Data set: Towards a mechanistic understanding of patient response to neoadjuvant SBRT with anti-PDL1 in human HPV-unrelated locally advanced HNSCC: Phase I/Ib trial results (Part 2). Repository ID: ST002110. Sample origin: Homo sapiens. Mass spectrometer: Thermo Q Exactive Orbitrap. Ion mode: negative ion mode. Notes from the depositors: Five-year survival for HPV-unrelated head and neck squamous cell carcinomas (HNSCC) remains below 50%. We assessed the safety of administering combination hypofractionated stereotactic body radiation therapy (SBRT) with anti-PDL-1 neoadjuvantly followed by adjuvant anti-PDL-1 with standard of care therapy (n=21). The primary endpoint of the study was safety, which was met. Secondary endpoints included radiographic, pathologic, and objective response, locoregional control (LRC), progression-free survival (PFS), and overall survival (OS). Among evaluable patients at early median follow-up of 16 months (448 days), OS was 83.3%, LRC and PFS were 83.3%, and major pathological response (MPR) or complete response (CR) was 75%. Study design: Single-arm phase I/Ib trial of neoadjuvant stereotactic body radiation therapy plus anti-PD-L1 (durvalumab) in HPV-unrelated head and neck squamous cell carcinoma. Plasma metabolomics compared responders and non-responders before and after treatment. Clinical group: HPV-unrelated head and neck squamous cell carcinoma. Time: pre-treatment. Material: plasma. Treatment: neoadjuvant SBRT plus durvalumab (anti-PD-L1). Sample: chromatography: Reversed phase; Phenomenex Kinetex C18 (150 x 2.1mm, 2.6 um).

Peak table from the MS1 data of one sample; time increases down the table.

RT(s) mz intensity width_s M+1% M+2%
42 186.956 2.5e4 5 - -
42 215.067 2.2e4 1 - -
43 268.921 2.4e4 5 - -
43 148.050 3.9e4 4 - -
43 132.056 3.7e4 3 - -
43 566.944 3.3e4 4 - -
44 687.007 1.5e5 5 - -
44 390.943 1.0e5 6 - -
44 658.976 1.0e5 5 - -
44 784.984 7.1e4 5 - -
44 786.942 4.9e4 4 - -
44 852.970 4.5e4 5 - -
44 548.941 4.4e4 4 - -
44 444.914 4.4e4 4 - -
44 150.066 4.4e4 4 - -
44 123.042 3.8e4 3 - -
44 824.941 3.7e4 2 - -
44 246.960 3.2e4 7 - -
44 115.006 3.0e4 7 - -
44 728.922 2.9e4 3 - -
44 145.538 2.8e4 2 - -
44 868.944 2.8e4 3 - -
44 638.910 2.5e4 2 - -
44 141.065 2.5e4 5 - -
44 568.902 2.5e4 3 - -
44 836.996 2.4e4 2 - -
44 746.925 2.2e4 2 - -
44 213.085 1.7e5 7 - -
44 688.965 1.6e5 4 - -
44 576.973 1.4e5 4 - -
44 592.947 1.4e5 5 15 -
44 672.992 1.3e5 5 15 -
44 554.948 1.3e5 5 - -
44 674.950 1.2e5 4 - -
44 636.952 1.2e5 5 - -
44 472.946 1.1e5 5 - -
44 442.002 1.0e5 6 - -
44 540.933 1.0e5 4 - -
44 458.930 9.0e4 5 - -
44 718.955 7.8e4 5 - -
44 644.961 7.7e4 2 - -
44 608.921 7.5e4 4 - -
44 770.969 7.1e4 4 - -
44 704.940 6.7e4 5 - -
44 756.953 6.5e4 4 - -
44 526.917 6.0e4 3 - -
44 754.994 5.3e4 4 - -
44 772.926 4.6e4 4 - -
44 740.980 4.2e4 3 - -
44 594.905 4.1e4 4 - -
44 838.956 3.8e4 3 - -
44 295.089 3.8e4 4 - -
44 336.909 3.7e4 4 - -
44 726.964 3.5e4 4 - -
44 758.912 3.3e4 3 - -
44 432.948 3.0e4 3 - -
44 298.931 3.0e4 4 - -
44 348.065 3.0e4 2 - -
44 840.914 2.9e4 2 - -
44 271.070 2.7e4 3 - -
44 281.073 2.7e4 2 - -
44 418.950 2.4e4 3 - -
44 622.978 2.1e4 3 - -
44 346.937 1.8e5 4 - -
44 428.940 1.7e5 4 - -
44 480.954 1.3e5 3 - -
44 496.928 1.1e5 4 - -
44 199.069 1.1e5 8 - -
44 578.931 1.1e5 3 - -
44 622.936 9.4e4 4 - -
44 660.934 8.0e4 3 - -
44 562.957 8.0e4 4 - -
44 376.927 7.4e4 3 - -
44 210.962 7.3e4 7 - -
44 690.923 5.9e4 4 - -
44 742.937 4.9e4 4 - -
44 402.938 4.8e4 5 - -
44 646.919 4.7e4 3 - -
44 564.915 4.6e4 4 - -
44 676.908 4.2e4 2 - -
44 512.901 3.8e4 3 - -
44 362.911 3.2e4 3 - -
44 352.921 2.8e4 3 - -
44 349.060 2.6e4 4 - -
44 608.961 2.0e4 2 - -
44 192.926 1.9e4 6 - -
45 398.951 1.4e5 4 - -
45 414.925 8.8e4 4 - -
45 466.938 5.9e4 4 - -
45 482.912 5.9e4 4 - -
45 630.945 3.4e4 3 - -
45 580.889 3.3e4 3 - -
45 486.899 3.0e4 3 - -
45 143.977 3.0e4 6 - -
45 294.924 2.3e4 3 - -
45 388.922 2.2e4 3 - -
46 316.948 1.7e5 4 - -
46 263.012 7.8e4 4 - -
46 264.934 7.5e4 4 - -
46 238.931 7.3e4 5 - -
